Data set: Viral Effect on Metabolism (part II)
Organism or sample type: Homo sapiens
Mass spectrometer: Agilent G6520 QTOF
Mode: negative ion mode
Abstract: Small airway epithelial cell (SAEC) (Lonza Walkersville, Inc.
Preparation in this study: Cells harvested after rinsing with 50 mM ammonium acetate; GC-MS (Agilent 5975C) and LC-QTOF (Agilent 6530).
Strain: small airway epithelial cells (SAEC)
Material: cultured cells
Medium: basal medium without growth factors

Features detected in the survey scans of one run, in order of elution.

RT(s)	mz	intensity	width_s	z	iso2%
257	253.110	1.7e3	16	-	-
257	355.154	1.7e3	41	-	-
257	274.054	1.6e3	37	-	-
257	635.203	1.2e3	55	-	-
257	397.159	1.1e3	20	-	-
257	255.375	1.1e3	28	-	-
257	455.237	1.1e3	9	-	-
257	309.171	1.1e3	10	-	-
258	561.165	3.2e3	46	1	-
258	253.021	2.6e3	44	-	-
258	262.074	1.5e3	76	-	-
258	388.123	1.3e3	29	-	-
258	461.043	1.3e3	35	-	-
258	152.037	1.2e3	37	-	-
259	249.035	2.9e3	13	-	-
259	346.129	2.2e3	61	-	-
259	300.204	1.4e3	11	-	-
260	399.079	3.3e3	8	-	-
260	197.154	1.4e3	20	-	-
261	273.105	1.4e3	13	-	-
261	295.224	1.3e3	8	-	-
261	860.241	1.2e3	53	-	-
262	61.989	1.8e3	56	-	-
262	200.174	1.7e3	24	-	-
262	125.014	1.3e3	12	-	-
262	127.051	1.2e3	43	-	-
263	838.259	3.2e3	45	-	-
263	221.020	1.1e3	20	-	-
264	275.105	1.5e3	106	-	-
264	326.125	1.4e3	14	-	-
264	586.257	1.4e3	22	-	-
264	339.201	1.2e3	20	-	-
264	388.814	1.2e3	101	-	-
264	279.228	1.1e3	12	-	-
264	334.141	1.1e3	84	-	-
265	613.222	2.9e3	54	-	-
265	427.319	1.7e3	14	-	-
265	279.191	1.5e3	21	-	-
265	845.274	1.3e3	50	1	-
265	183.016	1.2e3	12	-	-
266	598.246	2.5e3	48	-	-
266	267.161	1.7e3	14	-	-
266	121.030	1.7e3	48	-	-
266	494.153	1.3e3	27	-	-
266	757.162	1.3e3	9	-	-
266	245.138	1.1e3	13	-	-
267	271.227	3.2e3	22	-	-
267	150.043	2.9e3	31	-	-
267	461.196	2.3e3	38	-	-
267	433.325	2.0e3	13	-	-
267	619.230	1.8e3	55	-	-
267	839.264	1.3e3	49	1	-
268	325.184	1.6e3	16	-	-
269	823.289	3.2e3	46	1	-
269	381.084	3.0e3	50	-	-
269	315.253	2.1e3	67	-	-
269	844.267	1.9e3	45	-	-
269	201.037	1.5e3	26	-	-
269	425.301	1.3e3	17	-	-
269	347.009	1.1e3	32	-	-
269	143.033	1.1e3	26	-	-
270	185.154	3.8e3	21	-	-
270	313.178	1.6e3	5	-	-
270	132.998	1.3e3	74	-	-
270	250.020	1.2e3	12	-	-
270	836.265	1.1e3	37	-	-
271	388.120	1.2e3	18	-	-
271	430.975	1.2e3	29	-	-
271	132.012	1.1e3	32	-	-
272	214.048	1.3e3	35	-	-
273	225.080	2.7e3	71	-	-
273	457.172	2.1e3	10	-	-
273	171.009	1.9e3	10	-	-
273	272.105	1.1e3	12	-	-
274	344.132	2.4e3	7	-	-
274	313.234	1.3e3	24	-	-
274	125.011	1.2e3	11	-	-
275	540.179	1.3e3	12	-	-
275	473.182	1.2e3	7	-	-
275	444.970	1.1e3	14	-	-
276	253.073	3.4e3	37	-	-
276	174.051	1.3e3	11	-	-
276	415.040	1.2e3	39	-	-
276	274.059	1.2e3	9	-	-
277	686.233	2.9e3	34	-	-
277	337.236	2.5e3	6	-	-
277	385.074	2.3e3	52	-	-
277	478.153	2.0e3	37	-	-
277	881.025	1.4e3	186	-	-
277	326.129	1.1e3	13	-	-
278	344.124	2.6e3	7	-	-
278	707.212	2.4e3	17	-	-
278	722.183	2.1e3	27	1	-
278	1069.305	2.0e3	26	1	-
279	316.115	2.4e3	18	-	-
279	691.211	2.1e3	52	-	-
279	172.143	1.6e3	13	-	-
279	1085.278	1.6e3	26	1	-
279	130.993	1.5e3	18	-	-
279	187.132	1.4e3	10	-	-
279	275.107	1.4e3	17	-	-
279	499.144	1.4e3	6	-	-
280	757.158	1.8e3	36	-	-
281	743.173	3.1e3	49	-	-
281	318.112	1.9e3	43	-	-
282	202.063	2.0e3	6	-	-
282	373.186	1.9e3	6	-	-
282	265.160	1.3e3	5	-	-
282	241.227	1.3e3	6	-	-
282	262.084	1.3e3	6	-	-
282	351.109	1.2e3	6	-	-
283	185.038	2.3e3	6	-	-
283	215.044	2.0e3	6	-	-
283	234.052	1.5e3	5	-	-
283	415.053	1.3e3	6	-	-
283	556.094	1.3e3	8	-	-
283	116.971	1.1e3	6	-	-
284	147.055	3.3e3	6	-	-
284	385.086	2.8e3	6	-	-
284	113.033	2.3e3	6	-	-
284	539.150	2.1e3	4	-	-
284	439.091	1.4e3	6	-	-
284	172.153	1.4e3	5	-	-
284	483.143	1.4e3	6	-	-
284	287.114	1.3e3	6	-	-
284	127.060	1.3e3	6	-	-
284	326.136	1.3e3	6	-	-
284	444.981	1.2e3	8	-	-
284	274.066	1.1e3	6	-	-
284	344.993	1.1e3	8	-	-
285	154.957	3.4e3	6	-	-
285	727.189	2.9e3	44	-	-
285	403.145	2.7e3	5	-	-
285	181.000	2.1e3	6	-	-
285	205.064	2.1e3	5	-	-
285	471.183	1.8e3	6	-	-
285	282.093	1.4e3	6	-	-
285	380.987	1.4e3	6	-	-
285	461.052	1.3e3	5	-	-
285	173.128	1.3e3	6	-	-
285	387.127	1.2e3	5	-	-
285	598.222	1.2e3	7	-	-
285	870.284	1.2e3	16	-	-
286	211.074	2.6e3	6	-	-
286	131.002	2.2e3	6	-	-
286	365.113	1.6e3	6	-	-
288	285.267	1.5e3	10	-	-
288	694.958	1.4e3	21	-	-
289	89.025	3.8e3	9	-	-
289	147.045	3.0e3	21	-	-
289	478.153	2.0e3	11	-	-
289	598.209	1.3e3	11	-	-
289	172.141	1.1e3	5	-	-
290	399.069	3.8e3	13	1	-
290	115.063	3.5e3	15	-	-
290	909.295	2.7e3	12	1	-
290	403.134	2.1e3	9	-	-
290	156.063	2.0e3	15	-	-
290	1149.689	1.9e3	30	-	-
290	150.042	1.9e3	29	-	-
290	512.141	1.7e3	10	-	-
290	528.162	1.6e3	11	-	-
290	365.105	1.6e3	34	-	-
290	561.165	1.5e3	8	-	-
290	472.180	1.4e3	7	-	-
291	385.074	2.5e3	14	-	-
291	215.034	2.1e3	45	-	-
291	381.083	2.0e3	18	-	-
291	149.045	1.7e3	10	-	-
291	483.133	1.2e3	8	-	-
291	388.813	1.2e3	18	-	-
292	253.119	2.9e3	5	-	-
292	583.154	2.1e3	13	-	-
292	134.047	1.6e3	30	-	-
292	568.182	1.5e3	13	1	-
293	1155.725	1.3e3	23	-	-
293	1150.693	1.2e3	26	-	-
293	603.155	1.1e3	18	-	-
294	1123.673	1.2e3	28	1	-
296	201.038	1.7e3	19	-	-
296	383.140	1.6e3	23	-	-
296	374.128	1.5e3	21	-	-
296	407.170	1.4e3	26	-	-
296	601.325	1.2e3	39	-	-
297	158.126	3.5e3	18	-	-
297	430.160	2.4e3	17	1	-
297	372.109	1.3e3	12	-	-
297	243.176	1.3e3	8	-	-
297	192.070	1.2e3	140	-	-
297	605.146	1.2e3	20	-	-
298	326.126	1.4e3	26	-	-
299	242.079	2.9e3	29	-	-
299	460.187	2.3e3	25	-	-
299	1168.702	1.8e3	26	1	-
300	429.164	3.5e3	30	-	-
300	376.142	1.7e3	25	-	-
300	340.138	1.4e3	21	-	-
300	263.104	1.3e3	14	-	-
300	256.096	1.2e3	18	-	-
301	159.097	1.4e3	33	-	-
303	142.066	2.4e3	28	-	-
303	623.318	2.0e3	30	1	-
303	262.071	1.4e3	51	-	-
303	390.147	1.3e3	25	-	-
303	128.037	1.3e3	23	-	-
304	171.008	3.8e3	31	-	-
304	360.115	2.8e3	36	-	-
305	1167.700	2.6e3	30	-	-
305	248.048	1.7e3	14	-	-
305	194.056	1.4e3	55	-	-
305	433.146	1.2e3	21	-	-
305	583.341	1.2e3	36	-	-
305	445.124	1.1e3	10	-	-
306	130.992	3.0e3	244	-	-
306	226.072	1.4e3	9	-	-
307	261.052	3.2e3	27	-	-
307	622.308	1.6e3	30	-	-
307	868.604	1.6e3	21	-	-
307	188.037	1.3e3	37	-	-
307	132.996	1.2e3	44	-	-
308	280.984	3.1e3	26	-	-
308	291.100	1.5e3	67	-	-
309	644.959	1.8e3	224	-	-
309	430.166	1.6e3	11	-	-
309	871.626	1.5e3	18	1	-
309	864.571	1.4e3	21	1	-
310	115.050	3.4e3	6	-	-
310	274.053	3.3e3	51	-	-
310	866.588	1.6e3	16	1	-
310	194.986	1.4e3	41	-	-
311	171.102	2.1e3	43	-	-
311	571.287	1.8e3	45	1	-
311	220.065	1.6e3	72	-	-
311	388.132	1.3e3	35	-	-
311	862.555	1.2e3	20	-	-
312	285.045	3.8e3	87	-	-
312	870.621	2.5e3	21	-	-
312	211.065	2.5e3	38	-	-
312	282.084	1.9e3	27	-	-
312	149.046	1.4e3	16	-	-
312	433.291	1.4e3	54	-	-
312	239.075	1.1e3	13	-	-
312	416.264	1.1e3	35	-	-
312	116.170	1.1e3	25	-	-
313	263.044	2.1e3	49	-	-
313	130.085	1.8e3	30	-	-
313	157.082	1.1e3	9	-	-
313	289.072	1.1e3	18	-	-
313	334.144	1.1e3	67	-	-
313	347.086	1.1e3	21	-	-
314	794.949	1.9e3	227	-	-
314	394.975	1.8e3	137	-	-
314	176.983	1.4e3	31	-	-
314	234.048	1.2e3	52	-	-
315	380.975	2.1e3	195	-	-
315	127.051	1.8e3	39	-	-
315	480.969	1.5e3	104	-	-
315	365.109	1.4e3	94	-	-
315	327.016	1.3e3	31	-	-
315	798.558	1.2e3	16	1	-
316	837.545	2.3e3	19	-	-
316	248.049	2.0e3	29	-	-
316	243.172	1.4e3	42	-	-
317	834.526	3.4e3	21	1	-
317	276.048	1.3e3	14	-	-
317	374.132	1.1e3	11	-	-
317	318.144	1.1e3	28	-	-
318	275.105	1.8e3	78	-	-
318	423.096	1.5e3	17	-	-
318	229.156	1.3e3	82	-	-
319	293.097	2.8e3	28	-	-
319	444.972	1.7e3	184	-	-
320	261.056	2.8e3	19	-	-
320	544.964	1.7e3	201	-	-
321	261.127	1.7e3	60	-	-
322	339.033	3.1e3	109	-	-
322	345.089	2.3e3	67	-	-
323	775.558	1.2e3	21	-	-
323	437.109	1.1e3	20	-	-
324	307.013	1.6e3	23	-	-
324	530.965	1.2e3	90	-	-
325	430.974	1.7e3	88	-	-
325	341.028	1.6e3	63	-	-
325	233.002	1.5e3	27	-	-
325	293.177	1.2e3	23	-	-
326	365.263	2.0e3	41	-	-
326	311.168	1.6e3	17	-	-
326	325.184	1.6e3	66	-	-
326	316.061	1.3e3	33	-	-
326	183.009	1.3e3	16	-	-
327	791.552	2.8e3	24	1	-
327	257.047	1.4e3	9	-	-
327	339.200	1.1e3	6	-	-
328	187.133	2.4e3	56	-	-
328	330.980	2.4e3	61	-	-
328	594.963	1.9e3	67	-	-
328	165.022	1.4e3	36	-	-
328	423.093	1.1e3	16	-	-
329	280.984	3.2e3	158	-	-
329	230.988	3.1e3	45	-	-
329	774.554	2.6e3	23	-	-
329	199.170	1.6e3	277	-	-
329	378.092	1.1e3	16	-	-
329	770.532	1.1e3	22	-	-
330	265.147	2.8e3	63	-	-
330	772.544	2.1e3	20	1	-
330	287.099	1.2e3	17	-	-
331	826.502	2.2e3	24	1	-
332	115.075	2.6e3	102	-	-
332	211.065	2.3e3	58	-	-
333	494.968	1.9e3	225	-	-
333	183.013	1.2e3	7	-	-
334	269.246	1.5e3	27	-	-
335	809.512	2.7e3	31	-	-
335	806.493	1.2e3	32	-	-
336	744.952	1.8e3	227	-	-
336	569.271	1.3e3	59	1	-
336	780.028	1.2e3	99	-	-
337	279.082	3.1e3	47	-	-
338	235.181	2.1e3	166	-	-
338	824.488	1.7e3	28	1	-
338	257.049	1.3e3	15	-	-
341	233.001	1.5e3	8	-	-
342	137.025	1.3e3	13	-	-
344	344.981	1.6e3	47	-	-
344	772.529	1.2e3	12	-	-
345	744.516	1.9e3	28	-	-
346	798.470	2.0e3	25	-	-
347	783.497	3.2e3	26	-	-
347	781.478	1.9e3	25	-	-
347	347.010	1.6e3	12	-	-
348	307.011	1.3e3	27	-	-
348	419.242	1.2e3	57	-	-
348	289.073	1.1e3	18	-	-
348	339.194	1.1e3	8	-	-
350	780.477	2.7e3	28	-	-
350	756.476	2.3e3	24	1	-
351	366.051	1.6e3	26	-	-
351	342.116	1.2e3	9	-	-
352	176.983	1.6e3	96	-	-
352	307.015	1.2e3	22	-	-
352	796.455	1.1e3	25	1	-
353	352.037	1.3e3	24	-	-
353	269.043	1.1e3	13	-	-
354	255.028	1.7e3	80	-	-
355	325.021	2.5e3	34	-	-
356	265.032	1.5e3	8	-	-
357	263.044	1.6e3	20	-	-
357	194.986	1.3e3	84	-	-
357	774.528	1.1e3	37	-	-
358	301.071	1.3e3	45	-	-
359	754.462	1.7e3	26	1	-
360	372.109	1.7e3	51	-	-
360	802.549	1.3e3	25	-	-
362	215.035	1.7e3	81	-	-
363	730.464	1.9e3	25	1	-
364	174.059	2.2e3	113	-	-
364	706.994	1.2e3	60	-	-
365	594.962	1.7e3	153	-	-
365	257.045	1.2e3	6	-	-
366	289.065	1.6e3	6	-	-
367	804.539	1.5e3	32	-	-
367	132.997	1.3e3	76	-	-
367	232.924	1.1e3	9	-	-
368	194.938	1.4e3	89	-	-
368	269.044	1.4e3	27	-	-
368	366.053	1.1e3	11	-	-
370	188.939	1.4e3	84	-	-
371	351.093	1.4e3	46	-	-
371	305.031	1.2e3	20	-	-
371	416.266	1.1e3	83	-	-
372	289.067	2.0e3	27	-	-
372	255.027	2.0e3	57	-	-
372	344.980	1.4e3	7	-	-
372	112.986	1.2e3	51	-	-
373	220.063	1.4e3	9	-	-
374	204.913	1.4e3	68	-	-
374	287.102	1.1e3	7	-	-
375	117.070	1.2e3	8	-	-
376	325.026	2.7e3	18	-	-
376	341.023	1.1e3	21	-	-
376	232.924	1.1e3	6	-	-
377	205.052	1.9e3	71	-	-
377	694.955	1.6e3	221	-	-
378	287.098	1.1e3	11	-	-
379	122.967	2.1e3	61	-	-
379	257.050	1.3e3	13	-	-
380	138.941	1.5e3	98	-	-
380	183.010	1.3e3	22	-	-
381	263.045	1.9e3	16	-	-
381	265.029	1.6e3	18	-	-
382	280.987	2.3e3	9	-	-
382	291.100	1.4e3	51	-	-
382	134.973	1.1e3	49	-	-
384	894.944	1.5e3	164	-	-
384	165.025	1.1e3	44	-	-
385	844.945	1.8e3	214	-	-
385	289.063	1.7e3	11	-	-
385	311.168	1.6e3	77	-	-
385	433.291	1.4e3	79	-	-
